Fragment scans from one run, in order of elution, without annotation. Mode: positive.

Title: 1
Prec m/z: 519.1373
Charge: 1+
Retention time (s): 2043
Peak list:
281.009 44
299.042 13
363.271 7
432.423 6
445.447 7
447.430 7
459.177 6
461.452 7
463.325 8
483.454 7
488.498 10
500.548 15
501.427 69
502.974 100
$$$$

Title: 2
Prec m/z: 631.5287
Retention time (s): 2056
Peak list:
431.338 1
432.341 2
433.344 2
454.977 2
475.398 1
476.405 2
477.404 1
517.398 1
518.401 11
519.404 10
544.462 1
545.467 2
631.530 100
$$$$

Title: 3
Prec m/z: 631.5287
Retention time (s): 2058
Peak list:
432.418 20
433.380 12
475.470 10
476.393 16
477.506 8
488.448 7
489.453 8
517.453 14
518.476 100
519.469 95
520.534 6
544.558 8
545.600 12
613.490 8
$$$$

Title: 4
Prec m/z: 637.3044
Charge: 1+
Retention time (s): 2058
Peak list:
199.169 7
227.201 5
337.024 9
393.087 19
469.116 6
525.180 43
581.243 100
637.304 8
$$$$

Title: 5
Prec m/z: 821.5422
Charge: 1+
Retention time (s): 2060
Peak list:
98.007 5
113.067 6
184.072 10
219.175 9
305.373 5
321.692 5
384.153 100
385.157 53
452.200 5
489.907 6
582.178 5
602.318 10
603.327 14
711.814 6
$$$$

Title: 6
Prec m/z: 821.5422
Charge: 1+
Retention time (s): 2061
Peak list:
384.163 39
385.249 24
386.440 8
602.479 50
603.444 100
720.558 9
723.635 27
733.619 7
734.735 12
736.918 9
760.553 6
761.576 13
786.581 8
803.609 25
$$$$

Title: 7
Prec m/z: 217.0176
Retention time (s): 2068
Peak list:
95.027 5
110.901 5
119.059 4
147.195 10
155.072 43
157.141 100
158.001 10
161.129 10
173.070 66
175.054 12
176.077 16
180.060 4
199.158 55
200.114 15
$$$$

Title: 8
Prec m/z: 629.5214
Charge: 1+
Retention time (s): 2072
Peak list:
363.275 2
431.338 21
461.335 3
475.400 8
487.400 3
517.398 38
543.463 8
614.500 2
629.523 100
$$$$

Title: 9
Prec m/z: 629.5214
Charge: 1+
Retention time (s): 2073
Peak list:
364.365 4
431.422 27
461.463 6
475.514 7
487.507 9
517.484 100
543.559 16
$$$$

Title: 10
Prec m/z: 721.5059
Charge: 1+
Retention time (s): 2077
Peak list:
184.059 35
437.295 16
532.371 20
605.548 17
606.647 20
633.793 17
636.264 34
637.227 27
661.544 38
662.471 20
663.466 37
685.412 22
703.441 100
704.551 39
$$$$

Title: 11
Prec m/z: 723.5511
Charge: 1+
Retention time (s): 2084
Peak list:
100.112 5
128.953 13
146.982 7
171.870 5
174.055 5
237.768 6
430.074 6
517.397 9
574.048 6
613.997 5
629.522 100
659.492 6
693.773 5
720.505 6
$$$$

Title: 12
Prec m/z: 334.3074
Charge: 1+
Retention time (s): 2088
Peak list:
94.956 11
203.224 8
209.107 10
222.204 19
234.230 16
274.209 10
278.263 10
288.154 12
289.325 8
290.215 11
292.206 25
306.247 12
316.199 100
317.166 7
$$$$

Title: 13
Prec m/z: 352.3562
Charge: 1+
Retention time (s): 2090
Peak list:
88.067 100
170.068 20
184.085 33
198.131 30
212.119 32
226.156 26
240.171 28
247.168 52
254.193 27
265.210 25
268.208 27
282.236 34
296.265 26
334.280 19
$$$$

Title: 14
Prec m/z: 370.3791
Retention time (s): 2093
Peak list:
95.085 5
97.101 4
109.101 4
116.968 27
159.015 3
195.036 100
268.950 8
310.310 5
310.997 5
324.325 3
340.358 4
352.358 35
$$$$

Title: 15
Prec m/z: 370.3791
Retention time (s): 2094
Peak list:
194.876 7
294.951 4
310.318 5
311.148 4
323.299 5
324.367 4
328.879 23
335.281 7
340.327 4
342.383 3
352.347 100
353.205 9
354.984 10
$$$$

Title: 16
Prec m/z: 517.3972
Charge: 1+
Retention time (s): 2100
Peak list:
140.107 3
362.267 3
363.275 13
364.283 2
388.282 7
390.298 3
431.337 76
444.345 2
461.335 6
487.400 8
517.398 100
$$$$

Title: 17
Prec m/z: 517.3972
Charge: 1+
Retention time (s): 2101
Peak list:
362.310 6
363.342 7
364.348 21
388.309 3
390.345 6
431.416 100
444.435 3
461.409 22
487.481 39
499.489 6
$$$$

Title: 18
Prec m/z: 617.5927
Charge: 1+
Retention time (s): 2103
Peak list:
320.281 100
505.489 17
559.386 8
599.505 9
600.454 5
$$$$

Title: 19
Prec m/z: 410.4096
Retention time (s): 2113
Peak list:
216.925 52
270.274 10
320.346 7
324.902 7
336.217 10
350.258 12
352.284 9
354.411 7
368.412 10
374.405 11
378.309 10
382.447 12
392.363 100
393.317 39
$$$$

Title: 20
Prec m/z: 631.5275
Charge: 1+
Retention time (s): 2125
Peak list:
431.337 5
432.340 10
433.342 7
454.974 3
475.399 3
476.403 8
477.406 3
517.398 3
518.400 19
519.403 20
544.466 3
545.467 5
558.479 2
631.529 100
$$$$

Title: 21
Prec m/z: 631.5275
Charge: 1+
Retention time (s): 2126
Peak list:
431.408 8
432.386 21
433.340 18
475.545 6
476.471 16
477.517 6
489.535 7
517.430 14
518.454 85
519.444 100
520.570 7
544.544 12
545.509 18
613.622 6
$$$$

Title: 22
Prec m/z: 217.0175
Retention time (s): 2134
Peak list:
111.053 5
114.046 4
114.997 16
118.923 6
133.021 10
135.100 4
155.058 35
157.021 100
158.008 8
161.132 8
173.099 42
175.054 4
176.080 8
199.017 32
$$$$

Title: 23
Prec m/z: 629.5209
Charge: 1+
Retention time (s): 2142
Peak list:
363.274 3
431.337 20
432.340 18
461.335 2
462.338 2
475.399 11
476.402 8
488.403 3
517.398 29
518.401 39
543.462 6
544.465 9
615.500 2
629.522 100
$$$$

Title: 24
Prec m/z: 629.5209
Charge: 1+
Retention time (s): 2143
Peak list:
364.268 4
431.380 14
432.347 22
462.327 5
475.432 11
476.444 8
487.491 4
488.448 8
517.443 46
518.428 100
519.400 7
543.507 7
544.518 15
612.566 4
$$$$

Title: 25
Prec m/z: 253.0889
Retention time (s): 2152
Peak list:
59.086 11
81.111 6
109.032 8
137.084 7
138.052 12
151.118 6
193.073 23
195.028 37
196.220 8
207.224 6
210.990 49
217.213 12
235.130 100
236.186 18
$$$$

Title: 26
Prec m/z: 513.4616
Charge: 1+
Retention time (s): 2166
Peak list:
128.954 100
164.921 50
167.993 39
303.096 52
389.281 38
454.979 80
455.343 57
$$$$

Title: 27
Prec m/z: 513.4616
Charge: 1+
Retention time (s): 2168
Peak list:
303.224 10
313.133 8
349.292 11
402.352 11
428.309 13
439.530 8
453.411 17
455.241 22
457.278 18
458.354 54
477.453 10
495.492 100
496.437 66
505.434 9
$$$$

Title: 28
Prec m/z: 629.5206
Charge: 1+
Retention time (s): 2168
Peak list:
363.275 2
364.283 1
431.337 18
452.976 2
461.334 2
475.399 7
487.399 3
517.398 33
543.462 6
557.477 1
614.499 1
629.522 100
$$$$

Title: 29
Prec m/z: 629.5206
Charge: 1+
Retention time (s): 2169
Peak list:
364.323 4
431.334 27
461.352 6
475.524 8
487.466 9
517.453 100
518.443 8
543.508 16
611.565 3
612.569 4
$$$$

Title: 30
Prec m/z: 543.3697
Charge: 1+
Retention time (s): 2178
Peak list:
431.313 7
456.041 6
458.201 8
469.328 7
471.132 9
483.330 12
485.477 16
487.364 18
507.589 10
508.489 9
524.614 14
525.633 100
526.475 26
534.650 6
$$$$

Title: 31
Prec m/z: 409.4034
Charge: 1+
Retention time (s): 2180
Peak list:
109.073 8
123.047 8
125.045 6
137.047 6
151.126 15
165.108 8
193.154 8
249.214 6
283.292 7
337.391 22
349.334 10
373.406 18
391.375 100
392.282 10
$$$$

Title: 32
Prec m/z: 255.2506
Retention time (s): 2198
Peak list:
123.058 5
128.061 4
135.072 3
163.196 5
164.153 3
170.132 4
171.198 4
185.184 3
195.144 12
209.118 3
219.177 35
220.197 61
237.183 72
238.216 100
$$$$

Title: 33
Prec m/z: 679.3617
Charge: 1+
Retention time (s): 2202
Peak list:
184.239 12
594.271 41
595.024 14
618.959 14
619.694 36
621.458 24
623.524 22
626.232 12
635.225 19
643.601 20
660.892 41
661.574 100
662.621 62
663.487 12
$$$$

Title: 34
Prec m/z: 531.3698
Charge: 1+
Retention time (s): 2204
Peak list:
449.058 13
458.399 17
459.501 34
470.414 10
471.372 31
473.422 32
475.432 19
477.521 12
487.496 17
495.440 10
496.510 12
512.977 40
513.602 100
514.518 77
$$$$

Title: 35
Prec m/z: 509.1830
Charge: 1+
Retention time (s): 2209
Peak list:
223.083 19
279.164 12
397.160 8
453.184 100
$$$$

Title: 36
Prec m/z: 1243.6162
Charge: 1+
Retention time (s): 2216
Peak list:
510.287 3
621.351 51
622.354 100
623.345 53
$$$$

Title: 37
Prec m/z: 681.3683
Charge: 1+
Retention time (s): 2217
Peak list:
184.080 3
342.286 4
500.609 3
521.655 4
538.498 4
583.495 4
596.452 3
621.331 100
622.379 30
625.525 7
638.678 4
662.823 10
663.597 13
664.611 5
$$$$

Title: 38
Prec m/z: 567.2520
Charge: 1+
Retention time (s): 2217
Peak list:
271.149 4
272.135 5
273.141 4
280.056 4
335.137 4
336.128 8
337.153 7
454.125 5
455.134 5
509.247 8
510.224 54
511.186 100
$$$$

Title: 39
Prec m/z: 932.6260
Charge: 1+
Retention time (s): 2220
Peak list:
215.145 5
223.053 11
271.205 11
279.114 20
309.207 5
312.327 21
335.177 12
433.154 7
453.123 32
509.185 91
559.176 4
565.253 15
621.310 100
705.428 5
$$$$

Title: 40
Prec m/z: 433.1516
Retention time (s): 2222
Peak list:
159.001 3
215.085 10
223.017 10
244.960 15
279.097 27
321.029 36
377.101 100
$$$$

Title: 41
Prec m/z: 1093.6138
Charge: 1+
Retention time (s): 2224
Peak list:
249.025 7
305.115 11
361.218 40
417.293 28
473.347 100
621.386 37
$$$$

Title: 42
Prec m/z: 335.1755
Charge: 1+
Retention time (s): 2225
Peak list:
205.093 3
213.165 4
215.162 7
223.034 21
243.167 46
271.216 26
277.203 12
279.104 100
281.143 8
283.259 4
317.341 6
$$$$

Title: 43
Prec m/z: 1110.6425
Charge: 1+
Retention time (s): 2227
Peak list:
473.336 79
489.538 55
607.492 57
643.278 59
827.438 91
941.361 41
956.233 43
1025.567 96
1026.474 56
1052.571 49
1061.029 51
1062.183 48
1092.908 100
1093.556 47
$$$$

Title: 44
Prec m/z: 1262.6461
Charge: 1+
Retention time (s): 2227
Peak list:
616.316 9
622.398 11
770.539 13
776.601 9
940.472 17
951.687 100
952.542 45
1057.503 7
1151.127 13
1173.900 22
1176.756 10
1204.645 11
1220.514 8
1244.734 11
$$$$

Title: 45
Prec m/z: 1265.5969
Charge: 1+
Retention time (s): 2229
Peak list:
643.292 53
644.296 100
645.299 62
$$$$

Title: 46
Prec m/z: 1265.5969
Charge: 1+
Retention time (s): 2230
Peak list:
643.425 59
644.393 100
645.389 63
$$$$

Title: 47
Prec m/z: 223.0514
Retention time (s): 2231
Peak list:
120.981 3
140.974 15
143.108 15
157.009 9
159.069 43
165.095 3
177.046 3
179.103 5
183.046 11
187.084 4
193.045 3
204.095 4
205.003 100
207.001 9
$$$$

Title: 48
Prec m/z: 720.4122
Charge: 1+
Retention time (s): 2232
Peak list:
184.054 5
621.349 100
$$$$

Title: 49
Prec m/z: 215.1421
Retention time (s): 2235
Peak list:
121.093 3
145.021 3
157.022 4
159.000 100
173.024 11
187.094 12
197.152 17
$$$$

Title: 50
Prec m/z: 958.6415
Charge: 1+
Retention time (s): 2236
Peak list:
213.164 4
215.143 8
223.052 17
243.177 3
271.206 18
279.115 24
335.178 18
338.343 6
433.154 10
453.123 27
509.186 100
565.249 14
621.311 90
$$$$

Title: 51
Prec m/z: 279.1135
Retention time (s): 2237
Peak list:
159.006 4
187.053 8
193.069 5
197.070 3
205.002 15
215.080 38
222.996 100
225.011 3
261.144 6
$$$$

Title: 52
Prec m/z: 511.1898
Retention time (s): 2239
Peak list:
223.052 45
224.056 38
225.057 8
241.063 5
279.115 12
280.118 16
281.121 4
297.125 4
298.129 6
398.064 8
453.123 13
454.126 73
455.129 32
511.192 100
$$$$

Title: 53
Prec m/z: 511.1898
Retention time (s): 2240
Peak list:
223.048 12
224.035 9
279.144 5
280.145 7
398.127 5
453.296 21
454.182 100
455.097 26
$$$$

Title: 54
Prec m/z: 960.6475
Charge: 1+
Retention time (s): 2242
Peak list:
340.340 4
621.376 41
622.362 100
623.323 83
$$$$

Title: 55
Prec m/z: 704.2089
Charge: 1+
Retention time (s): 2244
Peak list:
184.060 34
223.105 15
355.131 22
357.130 26
371.097 51
373.112 40
429.108 30
430.264 29
431.131 84
445.227 47
446.262 37
447.142 89
669.177 100
686.800 18
$$$$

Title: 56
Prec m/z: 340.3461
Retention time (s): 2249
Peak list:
303.322 4
304.370 10
305.284 49
322.297 17
323.302 100
$$$$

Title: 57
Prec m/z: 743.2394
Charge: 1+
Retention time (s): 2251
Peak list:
184.191 18
356.404 7
357.395 7
538.261 15
627.182 9
643.543 8
658.223 7
683.429 77
684.458 43
685.362 100
686.440 8
687.311 8
724.658 10
725.683 22
$$$$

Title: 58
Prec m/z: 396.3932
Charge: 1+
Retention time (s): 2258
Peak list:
222.978 100
239.124 7
241.128 13
282.300 5
284.314 22
306.367 5
310.789 6
324.337 7
336.270 8
350.307 9
360.376 6
364.343 9
378.358 71
379.340 27
$$$$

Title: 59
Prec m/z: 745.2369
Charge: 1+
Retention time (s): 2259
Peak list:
184.044 100
382.363 13
621.460 14
647.631 20
660.451 27
685.440 46
686.469 29
687.495 15
688.727 16
689.402 18
701.379 15
709.681 18
723.687 15
727.366 82
$$$$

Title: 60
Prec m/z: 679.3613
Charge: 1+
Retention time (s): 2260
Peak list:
397.075 27
469.456 22
485.476 24
506.689 25
519.682 26
547.576 36
563.422 36
564.185 42
581.594 33
619.461 46
621.487 75
623.371 26
661.899 100
669.977 53
$$$$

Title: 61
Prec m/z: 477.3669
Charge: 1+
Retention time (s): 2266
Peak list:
165.007 5
283.208 5
395.423 5
403.185 7
405.471 6
417.384 9
418.417 5
419.433 12
420.851 9
421.453 13
435.334 8
441.477 9
459.417 100
460.322 34
$$$$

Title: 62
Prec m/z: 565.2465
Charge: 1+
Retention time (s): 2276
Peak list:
215.119 5
241.221 4
271.216 8
279.136 6
335.238 15
453.166 7
509.281 100
547.525 6
$$$$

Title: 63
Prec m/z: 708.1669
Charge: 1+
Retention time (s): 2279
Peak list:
106.078 1
184.074 15
185.076 2
186.139 1
326.812 1
530.920 1
582.541 1
651.106 1
658.432 1
669.842 1
708.169 100
$$$$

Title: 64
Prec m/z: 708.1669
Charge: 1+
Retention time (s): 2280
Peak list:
183.967 71
621.397 30
648.570 30
673.202 44
689.597 34
690.725 100
691.726 67
$$$$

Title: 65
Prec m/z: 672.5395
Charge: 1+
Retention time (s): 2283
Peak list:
363.359 5
475.473 48
500.528 5
501.507 9
560.500 100
612.633 24
657.620 3
$$$$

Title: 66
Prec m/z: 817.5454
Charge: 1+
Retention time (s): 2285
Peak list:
219.098 9
576.273 100
631.108 5
632.306 96
688.406 15
$$$$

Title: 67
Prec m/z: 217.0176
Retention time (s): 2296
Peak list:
107.107 10
115.027 5
129.072 7
133.059 4
147.163 6
154.944 37
157.051 100
158.034 9
171.151 5
173.042 47
174.950 10
176.017 3
199.072 59
200.134 4
$$$$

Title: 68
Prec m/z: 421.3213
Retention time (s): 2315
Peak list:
85.115 29
86.069 14
127.082 53
128.069 41
275.294 24
276.206 57
277.207 51
294.225 34
295.234 32
361.393 14
385.360 14
402.840 14
403.478 100
404.423 27
$$$$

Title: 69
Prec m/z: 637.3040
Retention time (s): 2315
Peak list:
393.086 6
525.179 22
581.243 100
637.305 30
$$$$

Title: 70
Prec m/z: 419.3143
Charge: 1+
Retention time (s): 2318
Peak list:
71.061 12
85.034 28
113.047 4
127.069 79
141.122 5
148.939 16
261.095 5
275.093 100
289.137 6
293.161 55
$$$$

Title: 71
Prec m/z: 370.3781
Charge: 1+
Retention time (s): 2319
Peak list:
116.968 20
128.953 6
195.036 100
268.950 7
282.315 10
300.326 28
310.998 5
329.009 3
352.358 46
$$$$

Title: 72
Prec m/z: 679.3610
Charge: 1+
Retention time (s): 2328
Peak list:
183.985 20
317.290 15
594.489 35
595.366 12
597.771 21
619.193 30
620.993 19
621.632 25
622.557 15
623.421 27
635.594 16
643.650 18
661.639 98
662.514 100
$$$$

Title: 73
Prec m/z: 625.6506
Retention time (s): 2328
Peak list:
128.954 4
312.326 50
313.330 100
314.332 47
$$$$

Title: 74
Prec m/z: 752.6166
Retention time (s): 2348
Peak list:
171.099 20
183.975 4
227.200 6
283.202 100
392.351 4
441.352 42
652.386 4
653.380 4
667.247 6
668.060 4
693.502 4
734.618 6
735.600 12
736.427 6
$$$$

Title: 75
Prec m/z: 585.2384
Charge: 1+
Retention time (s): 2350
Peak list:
211.149 39
340.036 32
472.473 4
566.540 7
567.649 31
568.285 100
$$$$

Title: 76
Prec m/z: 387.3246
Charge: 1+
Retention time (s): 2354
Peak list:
173.065 10
201.111 100
219.120 6
331.125 4
369.355 7
$$$$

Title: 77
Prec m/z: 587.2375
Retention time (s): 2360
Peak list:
211.122 32
212.148 11
213.172 13
340.097 5
342.031 18
448.533 12
474.562 40
475.572 11
527.432 5
529.543 12
543.300 6
568.468 11
569.670 77
570.301 100
$$$$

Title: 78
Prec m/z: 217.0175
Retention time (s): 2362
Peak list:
111.068 7
114.047 11
115.017 16
118.902 8
147.120 10
155.093 65
157.052 100
158.076 15
173.043 62
175.126 14
176.072 6
189.159 12
198.224 5
199.071 71
$$$$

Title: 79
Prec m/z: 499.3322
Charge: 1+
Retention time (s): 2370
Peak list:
387.209 15
443.271 100
499.334 15
$$$$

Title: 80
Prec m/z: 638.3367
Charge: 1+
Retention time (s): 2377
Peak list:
337.024 5
338.032 3
393.087 11
394.091 7
525.181 11
526.183 34
581.242 18
582.246 100
$$$$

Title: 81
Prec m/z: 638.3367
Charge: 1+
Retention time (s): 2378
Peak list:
526.341 5
580.678 4
581.382 15
582.337 100
620.732 11
621.419 14
$$$$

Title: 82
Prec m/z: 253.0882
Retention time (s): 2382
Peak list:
59.026 21
137.073 7
151.060 6
168.949 8
174.947 9
179.142 10
192.966 36
195.010 69
196.078 17
207.101 9
211.001 68
217.153 23
235.123 100
236.218 15
$$$$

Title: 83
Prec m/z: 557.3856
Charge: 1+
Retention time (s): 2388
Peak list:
119.053 20
128.953 28
155.177 25
164.920 100
177.124 21
201.041 22
269.901 25
355.694 21
357.271 32
416.055 24
445.955 19
472.200 23
504.686 24
529.854 24
$$$$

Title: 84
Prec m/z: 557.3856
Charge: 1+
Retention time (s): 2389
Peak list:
472.345 13
473.333 13
497.430 20
499.490 39
500.436 14
501.391 26
511.459 14
513.583 16
521.765 13
522.612 13
523.568 13
538.613 51
539.514 100
540.468 78
$$$$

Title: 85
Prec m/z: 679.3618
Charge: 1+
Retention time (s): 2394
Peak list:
345.237 17
561.304 35
594.086 28
601.581 19
603.665 25
617.673 16
618.896 23
621.668 72
623.441 43
637.547 18
643.569 16
660.778 34
661.520 100
662.611 85
$$$$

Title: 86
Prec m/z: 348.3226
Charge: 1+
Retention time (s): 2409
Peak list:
138.170 8
192.060 4
223.147 4
235.168 3
249.036 6
262.938 11
278.181 4
292.217 4
306.130 12
312.324 7
313.314 4
330.229 32
331.376 13
348.318 100
$$$$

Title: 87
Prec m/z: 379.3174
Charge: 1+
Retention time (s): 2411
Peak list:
111.060 7
123.055 7
137.078 6
151.150 10
225.263 11
253.223 9
291.324 6
295.349 10
319.236 8
323.323 6
333.376 6
343.394 12
361.354 100
362.400 8
$$$$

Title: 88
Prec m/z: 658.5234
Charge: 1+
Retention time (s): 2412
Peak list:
138.104 4
363.269 3
475.434 50
546.437 100
630.628 10
$$$$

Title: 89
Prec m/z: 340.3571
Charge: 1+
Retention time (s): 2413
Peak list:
97.127 4
98.110 3
248.261 4
267.269 10
268.234 18
280.281 7
284.262 74
285.260 31
286.245 100
296.271 10
322.223 10
323.389 10
340.355 82
$$$$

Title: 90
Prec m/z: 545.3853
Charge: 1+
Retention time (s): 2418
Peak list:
407.411 7
485.431 11
486.440 9
487.443 20
488.699 18
489.531 10
500.534 6
501.586 9
508.954 7
510.559 8
526.460 14
527.520 100
528.530 44
529.615 6
$$$$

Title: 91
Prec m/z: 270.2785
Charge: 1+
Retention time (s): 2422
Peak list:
102.072 10
156.994 5
178.193 6
186.130 10
188.043 8
196.174 5
200.184 9
206.909 16
210.085 11
211.140 6
217.125 5
235.201 42
252.193 96
253.122 100
$$$$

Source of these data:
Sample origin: Homo sapiens
Instrument: LTQ Orbitrap Velos
Material: Calu-3 2B4 cells
Treatment: MERS-CoV delta4b mutant infection
Time: 18 hours
Method: lipidomics, positive mode
Study: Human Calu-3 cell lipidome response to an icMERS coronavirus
